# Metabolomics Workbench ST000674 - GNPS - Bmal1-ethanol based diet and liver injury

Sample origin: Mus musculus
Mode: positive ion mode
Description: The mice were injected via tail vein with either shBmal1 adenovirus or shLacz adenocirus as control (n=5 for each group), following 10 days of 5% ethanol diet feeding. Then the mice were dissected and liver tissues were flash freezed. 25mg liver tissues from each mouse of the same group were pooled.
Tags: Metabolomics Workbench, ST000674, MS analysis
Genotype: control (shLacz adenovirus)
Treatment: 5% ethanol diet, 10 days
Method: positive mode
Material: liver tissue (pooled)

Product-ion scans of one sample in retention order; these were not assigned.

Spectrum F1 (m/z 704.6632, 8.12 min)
m/z 59.0633 [10] / 184.0739 [17] / 185.0759 [4] / 262.2531 [3] / 365.2995 [3] / 367.3220 [5] / 449.3676 [7] / 603.5287 [2] / 629.5429 [9] / 704.6625 [100].

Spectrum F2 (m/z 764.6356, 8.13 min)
m/z 184.0727 [11] / 465.3498 [20] / 467.3726 [11] / 491.3731 [24] / 493.3905 [6] / 575.5010 [13] / 579.5383 [4] / 603.5357 [15] / 623.5026 [100] / 747.6021 [4].

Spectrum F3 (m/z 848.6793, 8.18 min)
m/z 184.0737 [71] / 549.4235 [3] / 549.4880 [4] / 575.5026 [7] / 577.4547 [4] / 577.5146 [5] / 707.5912 [4] / 761.5909 [15] / 789.5768 [7] / 790.6254 [100].

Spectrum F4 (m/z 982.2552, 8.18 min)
m/z 266.9982 [2] / 281.0520 [5] / 297.0836 [2] / 341.0170 [7] / 355.0693 [17] / 371.1022 [20] / 429.0896 [10] / 445.1216 [13] / 519.1390 [3] / 982.2532 [100].

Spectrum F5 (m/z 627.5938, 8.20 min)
m/z 313.2740 [3] / 314.2773 [3] / 327.2893 [17] / 328.2931 [18] / 339.2894 [15] / 340.2933 [21] / 353.3055 [2] / 354.3078 [4] / 592.5375 [100] / 610.5452 [8].

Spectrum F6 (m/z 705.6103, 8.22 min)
m/z 59.0630 [38] / 382.3007 [9] / 405.2997 [13] / 406.3018 [12] / 407.3137 [57] / 408.3186 [82] / 409.3328 [12] / 410.3348 [10] / 600.5041 [100] / 688.5573 [47].

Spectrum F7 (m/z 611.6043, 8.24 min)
m/z 251.2555 [15] / 311.2599 [15] / 314.2807 [15] / 339.2871 [16] / 340.2924 [21] / 575.5789 [14] / 576.5074 [100] / 593.5920 [95] / 594.5135 [15] / 611.6031 [17].

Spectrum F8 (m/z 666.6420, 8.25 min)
m/z 341.3012 [19] / 342.3090 [22] / 367.2842 [30] / 369.2999 [36] / 393.3006 [53] / 395.3163 [65] / 575.5016 [78] / 631.5569 [100] / 648.6295 [18] / 649.5661 [41].

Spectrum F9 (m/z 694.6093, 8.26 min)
m/z 59.0639 [2] / 367.3226 [1] / 396.3279 [1] / 422.3337 [2] / 575.4866 [2] / 579.5336 [100] / 659.5745 [2] / 659.6069 [1] / 677.5152 [2] / 694.6065 [33].

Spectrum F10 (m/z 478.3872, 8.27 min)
m/z 81.0731 [3] / 88.0775 [5] / 88.1145 [100] / 95.0884 [10] / 123.1138 [2] / 205.1939 [15] / 222.2190 [5] / 274.2793 [11] / 478.3935 [55].

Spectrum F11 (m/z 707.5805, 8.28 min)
m/z 59.0638 [14] / 60.0660 [1] / 184.0763 [1] / 321.2044 [1] / 362.2871 [2] / 590.5792 [2] / 608.5889 [2] / 630.5242 [2] / 690.5717 [2] / 707.5900 [100].

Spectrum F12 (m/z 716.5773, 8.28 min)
m/z 339.2843 [12] / 395.3162 [14] / 417.2985 [6] / 417.3345 [11] / 419.3124 [8] / 575.5040 [52] / 599.4955 [12] / 681.5727 [16] / 699.5863 [35] / 716.5856 [100].

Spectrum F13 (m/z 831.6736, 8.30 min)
m/z 184.0734 [100] / 534.4239 [6] / 651.6560 [6] / 669.6533 [15] / 772.5103 [8] / 773.6448 [7] / 813.6728 [7] / 814.6519 [12] / 823.6733 [10] / 824.6794 [8].

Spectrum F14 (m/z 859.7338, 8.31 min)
m/z 184.0728 [20] / 385.2724 [3] / 386.2790 [3] / 474.3684 [2] / 475.3732 [2] / 718.6176 [1] / 783.6682 [1] / 801.6826 [100] / 859.7311 [20].

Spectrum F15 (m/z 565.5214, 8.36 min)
m/z 95.0864 [6] / 239.2374 [11] / 263.2381 [5] / 269.2259 [28] / 270.2281 [27] / 297.2427 [14] / 501.4721 [9] / 519.4744 [73] / 550.6422 [4] / 565.5183 [100].

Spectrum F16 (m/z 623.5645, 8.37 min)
m/z 252.2675 [3] / 253.2722 [2] / 264.2687 [33] / 265.2718 [28] / 282.2795 [5] / 283.2822 [5] / 341.3050 [2] / 575.5934 [4] / 587.5952 [12] / 605.6041 [100].

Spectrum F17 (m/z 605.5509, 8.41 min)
m/z 252.2690 [2] / 253.2711 [2] / 264.2688 [19] / 265.2718 [17] / 282.2793 [3] / 283.2819 [3] / 341.3622 [1] / 575.5920 [2] / 587.5931 [6] / 605.5562 [100].

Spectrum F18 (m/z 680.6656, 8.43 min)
m/z 59.0635 [5] / 265.2528 [5] / 381.3003 [100] / 383.3148 [13] / 407.3161 [15] / 409.3320 [61] / 547.4719 [6] / 575.5035 [60] / 603.5337 [24] / 663.5560 [5].

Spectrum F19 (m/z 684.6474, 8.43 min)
m/z 282.2789 [6] / 339.2833 [7] / 339.2966 [7] / 355.0754 [6] / 383.3066 [11] / 385.3091 [16] / 579.5159 [8] / 648.6214 [9] / 666.6411 [44] / 684.6398 [100].

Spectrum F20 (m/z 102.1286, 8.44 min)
m/z 57.0731 [1] / 58.0691 [19] / 60.0483 [72] / 60.0844 [11] / 72.0833 [3] / 74.0994 [13] / 102.1299 [100].

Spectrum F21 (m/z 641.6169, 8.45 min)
m/z 314.2784 [2] / 339.2901 [18] / 340.2941 [20] / 341.3058 [19] / 342.3094 [21] / 367.3221 [1] / 368.3248 [2] / 605.5502 [2] / 606.5524 [100] / 624.5646 [6].

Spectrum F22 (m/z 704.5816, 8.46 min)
m/z 184.0746 [9] / 339.2882 [5] / 383.3157 [18] / 405.3097 [4] / 431.3135 [4] / 575.5004 [7] / 631.5633 [10] / 686.5867 [4] / 687.5806 [4] / 704.5812 [100].

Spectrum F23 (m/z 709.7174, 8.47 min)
m/z 59.0634 [2] / 88.1141 [33] / 165.0931 [1] / 264.2698 [5] / 576.4873 [1] / 586.5859 [2] / 604.6017 [19] / 622.6132 [6] / 632.6198 [1] / 709.7162 [100].

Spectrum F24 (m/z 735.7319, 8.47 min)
m/z 88.1141 [38] / 184.0734 [8] / 185.0771 [2] / 264.2683 [5] / 594.5818 [1] / 612.6050 [2] / 630.6195 [27] / 648.6329 [10] / 718.6083 [1] / 735.7343 [100].

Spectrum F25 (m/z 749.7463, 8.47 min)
m/z 100.1120 [17] / 102.1290 [32] / 184.0743 [32] / 264.2665 [13] / 612.6122 [8] / 630.6180 [87] / 631.6198 [12] / 632.6301 [17] / 648.6255 [31] / 749.7463 [100].

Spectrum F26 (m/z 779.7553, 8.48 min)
m/z 132.1384 [100] / 461.3552 [5] / 480.3811 [7] / 548.4821 [6] / 575.4995 [9] / 576.5129 [23] / 604.5540 [7] / 744.6133 [15] / 744.6379 [12] / 779.7586 [38].

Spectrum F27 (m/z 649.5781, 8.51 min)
m/z 262.2543 [8] / 263.2571 [6] / 264.2700 [24] / 265.2733 [19] / 282.2800 [4] / 283.2837 [3] / 367.3224 [2] / 601.6125 [3] / 613.6124 [14] / 631.6212 [100].

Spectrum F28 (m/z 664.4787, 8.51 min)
m/z 289.2528 [7] / 339.2896 [24] / 341.3075 [18] / 363.2873 [10] / 365.3067 [12] / 367.3215 [12] / 552.3323 [10] / 629.5496 [100] / 646.6493 [24] / 647.5582 [25].

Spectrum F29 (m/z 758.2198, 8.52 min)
m/z 147.0663 [2] / 184.0733 [18] / 221.0845 [4] / 281.0514 [16] / 341.0203 [8] / 355.0704 [5] / 415.0375 [5] / 429.0886 [9] / 503.1090 [11] / 758.2214 [100].

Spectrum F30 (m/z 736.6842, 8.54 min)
m/z 88.1142 [100] / 179.0025 [16] / 184.0731 [57] / 185.0775 [15] / 431.2763 [17] / 631.6207 [60] / 649.6436 [9] / 676.4948 [11] / 701.5821 [64] / 719.6060 [13].

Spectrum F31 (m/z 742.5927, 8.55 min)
m/z 367.3197 [4] / 387.2889 [5] / 395.3512 [7] / 397.3308 [15] / 469.3317 [4] / 601.5176 [17] / 623.4999 [3] / 707.5983 [10] / 725.6074 [19] / 742.6003 [100].

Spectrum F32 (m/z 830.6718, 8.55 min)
m/z 184.0731 [15] / 369.3525 [4] / 531.4029 [6] / 559.4330 [1] / 603.5336 [2] / 647.4935 [1] / 689.6315 [2] / 813.6555 [7] / 823.6667 [1] / 830.6625 [100].

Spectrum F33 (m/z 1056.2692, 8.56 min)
m/z 266.9995 [2] / 281.0532 [5] / 341.0158 [5] / 355.0704 [17] / 371.1022 [17] / 429.0897 [9] / 445.1211 [12] / 503.1068 [2] / 519.1402 [2] / 1056.2750 [100].

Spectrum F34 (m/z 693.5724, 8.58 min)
m/z 337.2744 [16] / 338.2787 [18] / 339.2896 [8] / 340.2940 [8] / 393.3380 [6] / 394.3398 [8] / 395.3531 [18] / 396.3563 [25] / 658.5845 [100] / 676.5964 [25].

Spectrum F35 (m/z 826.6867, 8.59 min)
m/z 184.0734 [40] / 264.2692 [20] / 628.6357 [11] / 646.6487 [39] / 654.6149 [14] / 664.6545 [5] / 778.6075 [29] / 808.7023 [81] / 815.6981 [100] / 816.6887 [5].

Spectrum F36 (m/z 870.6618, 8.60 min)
m/z 184.0734 [5] / 197.0807 [19] / 237.1116 [2] / 263.1301 [1] / 783.5734 [2] / 807.5924 [6] / 812.6169 [8] / 835.6181 [1] / 853.6333 [15] / 870.6667 [100].

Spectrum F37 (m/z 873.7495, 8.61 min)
m/z 184.0732 [17] / 577.5206 [1] / 617.5074 [1] / 786.6004 [7] / 815.6994 [100] / 856.6529 [1] / 873.7466 [22].

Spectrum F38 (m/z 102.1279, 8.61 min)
m/z 57.0740 [1] / 58.0688 [19] / 60.0484 [55] / 60.0839 [19] / 72.0846 [4] / 74.0992 [15] / 84.0846 [1] / 102.1295 [100].

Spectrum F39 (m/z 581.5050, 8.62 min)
m/z 59.0629 [43] / 145.0965 [15] / 267.2152 [7] / 269.2288 [35] / 313.2699 [5] / 489.5129 [7] / 563.5164 [17] / 563.5441 [10] / 564.5753 [17] / 581.5080 [100].

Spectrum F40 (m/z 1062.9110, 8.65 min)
m/z 189.1631 [2] / 269.2269 [100] / 413.2490 [2] / 436.2599 [2] / 672.5756 [7] / 672.6355 [6] / 745.1382 [28] / 745.6403 [4] / 1004.8295 [2] / 1045.8484 [5].

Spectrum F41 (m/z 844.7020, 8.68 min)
m/z 184.0732 [87] / 185.0773 [8] / 545.4189 [52] / 547.4380 [12] / 571.4371 [7] / 573.4559 [8] / 603.5328 [14] / 757.5623 [8] / 786.6011 [100] / 827.6761 [57].

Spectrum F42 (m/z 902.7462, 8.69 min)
m/z 184.0733 [10] / 293.2111 [11] / 575.5044 [30] / 603.4567 [15] / 605.4763 [23] / 629.4764 [43] / 631.4937 [19] / 815.6995 [54] / 885.7175 [10] / 902.7363 [100].

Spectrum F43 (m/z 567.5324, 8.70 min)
m/z 171.1163 [4] / 213.1646 [5] / 214.1697 [5] / 239.2339 [3] / 265.2552 [4] / 269.2281 [88] / 270.2307 [100] / 283.2608 [5] / 311.2941 [17] / 567.5368 [11].

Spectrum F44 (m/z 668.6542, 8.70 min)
m/z 282.2804 [4] / 340.2933 [4] / 368.3246 [5] / 369.3007 [12] / 369.3292 [7] / 395.3159 [30] / 577.5220 [20] / 633.5708 [29] / 650.6442 [38] / 668.6498 [100].

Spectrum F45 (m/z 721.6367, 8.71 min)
m/z 421.3315 [39] / 422.3358 [50] / 423.3472 [37] / 424.3506 [53] / 449.3601 [10] / 450.3638 [16] / 574.4880 [21] / 601.5206 [12] / 602.5190 [100] / 704.5900 [17].

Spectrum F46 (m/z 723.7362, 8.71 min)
m/z 88.1144 [33] / 264.2685 [3] / 424.3491 [1] / 425.3564 [1] / 604.5283 [2] / 618.6166 [20] / 636.6273 [7] / 705.6907 [2] / 706.5002 [5] / 723.7328 [100].

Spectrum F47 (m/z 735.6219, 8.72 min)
m/z 59.0645 [13] / 88.1138 [6] / 184.0735 [100] / 185.0763 [18] / 250.2532 [6] / 264.2689 [14] / 600.6063 [7] / 618.6144 [90] / 636.6229 [27] / 718.5877 [6].

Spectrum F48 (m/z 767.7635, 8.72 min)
m/z 132.1389 [24] / 468.3793 [2] / 494.3891 [3] / 560.5396 [10] / 578.5222 [9] / 604.5292 [5] / 625.5212 [4] / 626.5228 [31] / 637.5696 [100] / 749.6223 [39].

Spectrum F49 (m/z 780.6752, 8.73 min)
m/z 184.0731 [12] / 463.3777 [13] / 549.4854 [23] / 575.5008 [14] / 577.5164 [32] / 597.4869 [11] / 603.5331 [37] / 721.4779 [17] / 745.6265 [9] / 780.6692 [100].

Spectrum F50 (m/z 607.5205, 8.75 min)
m/z 59.0644 [55] / 119.0841 [4] / 189.1630 [5] / 266.2852 [13] / 267.2089 [5] / 269.2254 [100] / 547.4499 [5] / 589.5944 [10] / 589.6121 [18] / 590.6168 [4].

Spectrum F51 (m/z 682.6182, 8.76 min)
m/z 239.2357 [2] / 265.2521 [3] / 383.3166 [49] / 409.3320 [100] / 411.3478 [26] / 437.3636 [20] / 521.4596 [2] / 549.4891 [59] / 577.5203 [56] / 665.5705 [2].

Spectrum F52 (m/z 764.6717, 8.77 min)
m/z 100.1123 [4] / 184.0738 [5] / 575.4966 [2] / 579.5358 [5] / 603.5366 [2] / 617.1895 [2] / 623.5030 [100] / 623.6285 [2] / 747.6354 [2] / 764.6669 [32].

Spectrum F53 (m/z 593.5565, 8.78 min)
m/z 135.1175 [10] / 197.0803 [13] / 265.2522 [21] / 269.2258 [37] / 270.2335 [41] / 311.3006 [14] / 529.4940 [21] / 547.5091 [100] / 575.5915 [19] / 576.5580 [10].

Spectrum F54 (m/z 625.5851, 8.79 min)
m/z 59.0628 [6] / 282.2811 [23] / 283.2816 [15] / 313.2660 [10] / 339.2936 [14] / 340.2939 [10] / 341.3063 [12] / 577.5743 [30] / 607.5616 [58] / 625.5840 [100].

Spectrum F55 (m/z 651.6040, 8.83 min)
m/z 252.2695 [4] / 253.2724 [3] / 264.2692 [36] / 265.2725 [30] / 282.2800 [6] / 283.2831 [6] / 369.3908 [2] / 603.6284 [4] / 615.6282 [17] / 633.6370 [100].

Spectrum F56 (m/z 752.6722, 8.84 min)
m/z 88.1136 [23] / 102.1293 [7] / 264.2699 [7] / 549.4940 [5] / 632.6313 [13] / 633.6386 [29] / 650.6445 [6] / 651.6506 [18] / 717.5861 [8] / 752.6691 [100].

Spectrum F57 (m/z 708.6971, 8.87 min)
m/z 59.0641 [5] / 263.2374 [3] / 265.2532 [5] / 409.3309 [100] / 411.3468 [33] / 435.3468 [45] / 437.3624 [15] / 575.5024 [57] / 603.5336 [65] / 691.5873 [5].

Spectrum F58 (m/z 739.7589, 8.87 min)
m/z 88.1141 [28] / 89.1174 [7] / 632.6389 [3] / 633.6367 [6] / 634.6411 [20] / 652.6291 [3] / 652.6553 [4] / 721.5908 [2] / 721.6992 [4] / 739.7551 [100].

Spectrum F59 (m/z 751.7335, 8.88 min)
m/z 101.1089 [4] / 102.1291 [21] / 264.2687 [19] / 282.2793 [3] / 614.6217 [9] / 632.6315 [100] / 633.6405 [5] / 634.6385 [17] / 650.6436 [46] / 652.6508 [6].

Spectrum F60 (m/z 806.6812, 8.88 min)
m/z 184.0735 [100] / 313.2760 [4] / 491.4108 [7] / 549.4877 [9] / 574.4958 [4] / 575.5035 [60] / 577.5198 [6] / 603.5282 [7] / 623.5079 [5] / 806.6816 [45].

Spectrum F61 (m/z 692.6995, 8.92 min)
m/z 59.0638 [14] / 337.2728 [9] / 339.2909 [11] / 577.5164 [35] / 657.5520 [10] / 657.5838 [26] / 674.6350 [15] / 675.6089 [7] / 675.6732 [7] / 692.6999 [100].

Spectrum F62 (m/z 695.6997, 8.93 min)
m/z 264.2695 [4] / 339.2896 [10] / 340.2932 [11] / 395.3530 [10] / 396.3556 [14] / 580.5358 [3] / 632.6331 [13] / 650.6434 [4] / 660.5995 [100] / 678.6083 [6].

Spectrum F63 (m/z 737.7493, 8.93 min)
m/z 88.1135 [35] / 264.2686 [5] / 437.3541 [5] / 438.3622 [6] / 439.3674 [4] / 603.5287 [4] / 604.5278 [8] / 632.6333 [23] / 650.6440 [7] / 737.7470 [100].

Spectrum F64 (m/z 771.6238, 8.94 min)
m/z 425.3647 [11] / 426.3673 [13] / 498.3665 [3] / 624.5046 [5] / 630.5495 [12] / 652.5284 [4] / 684.6017 [6] / 736.6308 [4] / 754.6352 [6] / 771.6294 [100].

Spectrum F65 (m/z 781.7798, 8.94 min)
m/z 132.1383 [100] / 184.0723 [12] / 578.5175 [18] / 598.4766 [9] / 651.5812 [48] / 699.5933 [8] / 705.6991 [9] / 722.5045 [8] / 746.6321 [20] / 763.6405 [13].

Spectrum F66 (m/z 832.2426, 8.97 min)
m/z 184.0726 [6] / 221.0851 [5] / 281.0521 [9] / 341.0179 [3] / 355.0710 [24] / 415.0339 [3] / 429.0899 [5] / 503.1069 [4] / 575.5013 [5] / 832.2390 [100].

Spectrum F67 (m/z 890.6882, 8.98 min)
m/z 339.2897 [10] / 573.4868 [9] / 575.5020 [59] / 591.4951 [19] / 593.5142 [9] / 601.5180 [18] / 619.5279 [28] / 855.7382 [100] / 873.7492 [36] / 890.6848 [20].

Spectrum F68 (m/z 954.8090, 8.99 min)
m/z 575.5007 [73] / 577.5185 [100] / 601.5198 [30] / 603.5311 [29] / 627.5303 [22] / 633.5110 [24] / 655.4938 [50] / 681.5107 [20] / 919.7340 [77] / 937.7451 [55].

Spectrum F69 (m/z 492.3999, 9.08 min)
m/z 60.0851 [3] / 88.1142 [2] / 102.1286 [100] / 307.1116 [5] / 363.1722 [11] / 369.0305 [2] / 411.0974 [3] / 419.2387 [7] / 475.2955 [12] / 492.4067 [46].

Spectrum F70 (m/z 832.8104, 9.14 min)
m/z 184.0732 [34] / 292.2999 [15] / 573.4851 [7] / 575.5013 [12] / 577.5142 [6] / 603.5304 [4] / 649.5171 [4] / 796.7866 [8] / 814.8006 [100] / 832.8055 [28].

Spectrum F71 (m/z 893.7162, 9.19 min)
m/z 575.4991 [4] / 576.5035 [5] / 593.5136 [7] / 594.5174 [14] / 603.5337 [6] / 604.5337 [14] / 806.5727 [6] / 858.7596 [30] / 876.7719 [12] / 893.7161 [100].

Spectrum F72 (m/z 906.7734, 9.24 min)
m/z 355.0705 [11] / 429.0873 [17] / 430.0891 [6] / 577.5168 [7] / 589.4908 [6] / 605.4780 [6] / 633.5077 [8] / 649.5165 [12] / 871.7425 [17] / 906.7706 [100].

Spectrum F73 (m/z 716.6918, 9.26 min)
m/z 59.0628 [22] / 165.0905 [11] / 166.0926 [5] / 270.2307 [3] / 500.4221 [6] / 573.6651 [3] / 575.5027 [100] / 601.5195 [9] / 609.2639 [6] / 716.6931 [99].

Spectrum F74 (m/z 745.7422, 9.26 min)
m/z 88.1129 [29] / 197.0801 [28] / 198.0852 [10] / 601.5151 [19] / 603.5261 [14] / 604.5396 [100] / 646.5133 [10] / 710.5486 [10] / 728.5751 [29] / 745.7499 [46].

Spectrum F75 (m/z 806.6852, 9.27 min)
m/z 88.1136 [5] / 184.0738 [57] / 533.4205 [6] / 547.4717 [13] / 549.4879 [70] / 575.5031 [100] / 577.5191 [50] / 603.5293 [7] / 789.6616 [7] / 806.6823 [71].

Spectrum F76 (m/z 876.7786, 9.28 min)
m/z 575.5026 [25] / 576.5045 [6] / 577.5107 [32] / 578.5234 [6] / 579.5009 [6] / 603.5045 [26] / 605.5115 [23] / 789.6201 [8] / 858.7573 [9] / 876.7692 [100].

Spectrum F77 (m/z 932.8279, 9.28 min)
m/z 88.1135 [35] / 293.2105 [24] / 605.5488 [77] / 615.4977 [20] / 621.4887 [22] / 631.4921 [93] / 633.5042 [100] / 659.5190 [42] / 897.7530 [62] / 915.7535 [53].

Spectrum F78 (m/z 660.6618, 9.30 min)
m/z 264.2688 [29] / 282.2783 [5] / 292.3011 [6] / 339.2843 [5] / 369.3495 [4] / 387.3636 [13] / 630.6448 [5] / 642.6478 [14] / 643.5851 [7] / 660.6598 [100].

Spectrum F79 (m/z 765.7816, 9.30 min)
m/z 59.0636 [20] / 88.1136 [26] / 466.3981 [20] / 467.3987 [12] / 492.4072 [13] / 577.5040 [18] / 578.5099 [22] / 624.5050 [100] / 660.6622 [12] / 765.7776 [72].

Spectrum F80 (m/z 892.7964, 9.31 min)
m/z 339.2900 [6] / 575.5019 [99] / 577.5178 [46] / 593.5093 [10] / 601.5172 [55] / 603.5336 [61] / 619.5275 [18] / 857.7557 [100] / 875.7674 [32] / 892.7886 [77].

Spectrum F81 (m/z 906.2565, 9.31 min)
m/z 221.0829 [4] / 281.0512 [6] / 341.0177 [6] / 355.0712 [13] / 429.0886 [22] / 575.4985 [3] / 577.5153 [3] / 603.5375 [3] / 870.7561 [5] / 906.2565 [100].

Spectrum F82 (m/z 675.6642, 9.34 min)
m/z 360.3528 [15] / 640.6285 [100] / 658.6396 [2] / 675.6600 [10].

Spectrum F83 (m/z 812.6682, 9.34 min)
m/z 184.0738 [65] / 197.0811 [74] / 467.4103 [64] / 539.4113 [20] / 541.4253 [24] / 547.4702 [34] / 573.4874 [51] / 575.5033 [60] / 601.5195 [23] / 795.6372 [100].

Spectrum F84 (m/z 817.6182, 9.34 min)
m/z 184.0733 [11] / 185.0766 [2] / 186.0753 [1] / 676.6663 [1] / 757.5933 [1] / 759.5732 [2] / 799.6762 [1] / 800.7325 [1] / 817.6230 [100].

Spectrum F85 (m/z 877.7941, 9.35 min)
m/z 576.5070 [52] / 577.4860 [54] / 578.4964 [100] / 592.5027 [26] / 603.5078 [28] / 604.5154 [98] / 605.5283 [22] / 606.5203 [38] / 790.6276 [25] / 860.7395 [29].

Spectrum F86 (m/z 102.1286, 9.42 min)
m/z 57.0743 [1] / 58.0689 [28] / 60.0482 [51] / 60.0839 [11] / 72.0832 [5] / 74.0991 [21] / 102.1291 [100].

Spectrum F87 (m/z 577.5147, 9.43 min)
m/z 149.1311 [2] / 197.0799 [32] / 217.1956 [2] / 237.1125 [2] / 263.1205 [2] / 265.2539 [2] / 495.3489 [2] / 545.3995 [4] / 559.4163 [4] / 577.5172 [100].

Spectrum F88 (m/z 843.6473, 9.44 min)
m/z 184.0725 [25] / 547.4707 [1] / 587.4619 [1] / 600.4981 [1] / 756.5563 [4] / 825.6621 [1] / 825.7330 [2] / 826.6751 [3] / 840.9450 [1] / 843.6514 [100].

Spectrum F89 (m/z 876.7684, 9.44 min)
m/z 575.5036 [5] / 576.5060 [5] / 577.5003 [48] / 589.5175 [5] / 591.4973 [8] / 603.5295 [32] / 789.6208 [10] / 858.7646 [5] / 859.7405 [7] / 876.7701 [100].

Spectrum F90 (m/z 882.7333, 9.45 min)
m/z 88.1140 [63] / 537.4512 [1] / 575.5041 [2] / 579.5228 [1] / 623.5031 [14] / 625.5161 [1] / 865.6896 [2] / 882.7303 [100].

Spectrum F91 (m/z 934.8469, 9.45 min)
m/z 88.1136 [55] / 573.4872 [34] / 589.4825 [14] / 599.5013 [26] / 603.5334 [20] / 613.4778 [17] / 623.5015 [100] / 625.5168 [13] / 899.7679 [15] / 917.7222 [38].

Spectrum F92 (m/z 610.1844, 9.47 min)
m/z 221.0900 [8] / 267.0007 [10] / 281.0543 [18] / 311.2570 [5] / 355.0723 [45] / 371.1086 [7] / 400.9796 [10] / 415.0407 [8] / 575.4980 [15] / 610.1859 [100].

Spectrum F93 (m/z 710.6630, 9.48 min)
m/z 311.2556 [5] / 339.2917 [23] / 411.3397 [9] / 411.3771 [43] / 437.3621 [22] / 439.4095 [5] / 454.4362 [6] / 577.5152 [21] / 675.6270 [100] / 693.6683 [6].

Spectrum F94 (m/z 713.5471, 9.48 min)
m/z 197.0791 [21] / 411.3439 [4] / 411.3629 [7] / 412.3483 [14] / 439.3778 [19] / 440.3788 [38] / 552.5085 [16] / 579.5340 [4] / 580.5388 [23] / 713.5486 [100].

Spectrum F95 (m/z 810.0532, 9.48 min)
m/z 88.1129 [7] / 184.0730 [3] / 510.4230 [2] / 535.4368 [2] / 536.4352 [3] / 549.4905 [12] / 550.4927 [27] / 577.5185 [32] / 578.5225 [100] / 792.6771 [4].

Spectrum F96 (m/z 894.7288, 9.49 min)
m/z 576.5060 [4] / 577.5186 [69] / 595.5192 [3] / 603.5339 [45] / 604.5393 [4] / 605.5441 [6] / 621.5385 [3] / 859.7725 [22] / 877.7850 [15] / 894.7225 [100].

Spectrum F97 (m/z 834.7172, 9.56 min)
m/z 88.1135 [2] / 184.0735 [3] / 535.4371 [2] / 549.4897 [9] / 561.4504 [5] / 575.5038 [100] / 577.5190 [56] / 603.5356 [23] / 817.6940 [5] / 834.7171 [47].

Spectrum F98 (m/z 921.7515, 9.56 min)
m/z 576.5105 [1] / 578.5190 [1] / 603.5334 [10] / 604.5389 [21] / 606.5551 [1] / 630.5534 [1] / 639.4940 [1] / 886.7947 [8] / 904.8018 [3] / 921.7422 [100].

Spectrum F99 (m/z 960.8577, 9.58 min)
m/z 88.1136 [13] / 599.5031 [4] / 615.4990 [4] / 623.5042 [3] / 625.5199 [5] / 647.5046 [3] / 649.5182 [13] / 873.7137 [3] / 943.7429 [6] / 960.8491 [100].

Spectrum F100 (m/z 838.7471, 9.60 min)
m/z 184.0741 [40] / 493.4243 [48] / 523.4724 [43] / 549.4862 [37] / 551.5004 [100] / 573.4874 [32] / 577.5154 [100] / 761.5007 [29] / 820.5444 [30] / 821.6646 [34].

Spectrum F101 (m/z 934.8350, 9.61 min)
m/z 88.1136 [9] / 307.2061 [7] / 575.5030 [100] / 603.5333 [4] / 623.5029 [43] / 661.4823 [6] / 847.6953 [4] / 899.7095 [27] / 899.7881 [3] / 917.7236 [14].

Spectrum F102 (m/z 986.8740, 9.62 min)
m/z 88.1140 [21] / 313.2740 [4] / 623.5007 [31] / 625.5141 [11] / 641.5184 [16] / 649.5186 [5] / 665.5179 [5] / 713.5129 [5] / 969.7564 [10] / 986.8646 [100].

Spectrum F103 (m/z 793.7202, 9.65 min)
m/z 493.4167 [38] / 494.4197 [38] / 519.4308 [47] / 520.4415 [54] / 521.4423 [30] / 522.4523 [37] / 576.5028 [44] / 577.5069 [100] / 578.5120 [98] / 652.5362 [89].

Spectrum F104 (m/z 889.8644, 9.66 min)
m/z 575.5024 [40] / 576.5045 [80] / 577.5170 [58] / 578.5206 [100] / 590.4842 [13] / 604.5347 [10] / 616.5018 [14] / 618.5148 [17] / 788.6096 [8] / 872.7399 [22].

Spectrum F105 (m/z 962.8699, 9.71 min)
m/z 88.1140 [100] / 573.4879 [72] / 575.5018 [8] / 599.5026 [12] / 601.5181 [62] / 617.5146 [12] / 627.5376 [9] / 651.5312 [30] / 663.4969 [7] / 945.7432 [34].

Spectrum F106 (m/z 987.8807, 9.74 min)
m/z 88.1136 [100] / 89.1182 [9] / 116.1434 [18] / 624.5004 [14] / 628.5418 [8] / 640.4990 [5] / 650.5068 [5] / 872.7015 [37] / 970.6558 [5] / 984.7343 [7].

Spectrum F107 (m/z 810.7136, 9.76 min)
m/z 88.1135 [3] / 184.0725 [100] / 537.4445 [4] / 551.5015 [91] / 579.5288 [8] / 581.4590 [7] / 793.7088 [14] / 810.7095 [42].

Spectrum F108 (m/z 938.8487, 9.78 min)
m/z 88.1137 [12] / 313.2726 [4] / 339.2892 [3] / 575.5029 [21] / 577.5179 [100] / 627.5325 [4] / 639.4980 [8] / 665.5134 [14] / 903.7409 [8] / 921.7536 [15].

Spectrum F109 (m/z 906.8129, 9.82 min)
m/z 573.4865 [100] / 577.5201 [27] / 585.4838 [41] / 587.5029 [59] / 607.5284 [20] / 609.4860 [50] / 633.5444 [49] / 635.5013 [51] / 888.8126 [29] / 889.7251 [76].

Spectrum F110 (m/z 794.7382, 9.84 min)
m/z 495.4341 [53] / 520.4443 [76] / 521.4485 [100] / 522.4598 [66] / 523.4634 [67] / 549.4787 [73] / 550.4907 [46] / 551.4947 [60] / 577.5106 [71] / 579.5261 [67].

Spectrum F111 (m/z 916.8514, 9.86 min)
m/z 88.1136 [36] / 116.1440 [33] / 577.5173 [100] / 578.5233 [60] / 579.5254 [58] / 603.5337 [29] / 605.5507 [67] / 617.5107 [24] / 643.5233 [23] / 899.7646 [24].

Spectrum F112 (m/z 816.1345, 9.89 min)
m/z 184.0721 [100] / 185.0736 [6] / 543.4444 [4] / 545.4797 [5] / 547.4692 [5] / 549.4869 [9] / 573.4771 [4] / 575.5034 [11] / 577.5105 [6] / 758.5601 [5].

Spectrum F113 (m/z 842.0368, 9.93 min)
m/z 184.0712 [83] / 549.4869 [11] / 569.4516 [45] / 573.4717 [34] / 575.4761 [23] / 575.5018 [100] / 575.5262 [23] / 577.5247 [34] / 806.7100 [27] / 825.6978 [27].

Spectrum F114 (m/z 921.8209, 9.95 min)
m/z 599.5025 [51] / 600.5057 [83] / 601.5180 [41] / 602.5208 [71] / 621.4872 [14] / 622.4908 [30] / 623.5035 [26] / 624.5068 [100] / 626.5225 [13] / 904.7452 [73].

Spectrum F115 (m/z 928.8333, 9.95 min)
m/z 74.0986 [3] / 102.1295 [23] / 577.5165 [2] / 591.5327 [2] / 599.4969 [2] / 603.5268 [2] / 813.6243 [2] / 910.8575 [2] / 911.7304 [2] / 928.8284 [100].

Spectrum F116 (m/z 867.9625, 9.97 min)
m/z 88.1145 [48] / 523.4709 [95] / 552.5174 [38] / 577.5076 [43] / 578.5277 [73] / 579.5348 [100] / 580.5312 [90] / 595.4782 [39] / 607.5635 [51] / 851.7081 [40].

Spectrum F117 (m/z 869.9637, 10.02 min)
m/z 523.4708 [71] / 524.4731 [98] / 570.4604 [28] / 575.5024 [36] / 578.5231 [35] / 595.4709 [26] / 596.4727 [55] / 604.5384 [40] / 624.5108 [38] / 852.7125 [100].

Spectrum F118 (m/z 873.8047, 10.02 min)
m/z 573.4833 [34] / 574.4897 [54] / 575.4982 [49] / 576.5042 [77] / 577.5081 [44] / 578.5128 [37] / 599.4964 [35] / 600.5020 [49] / 604.5364 [39] / 856.7397 [100].
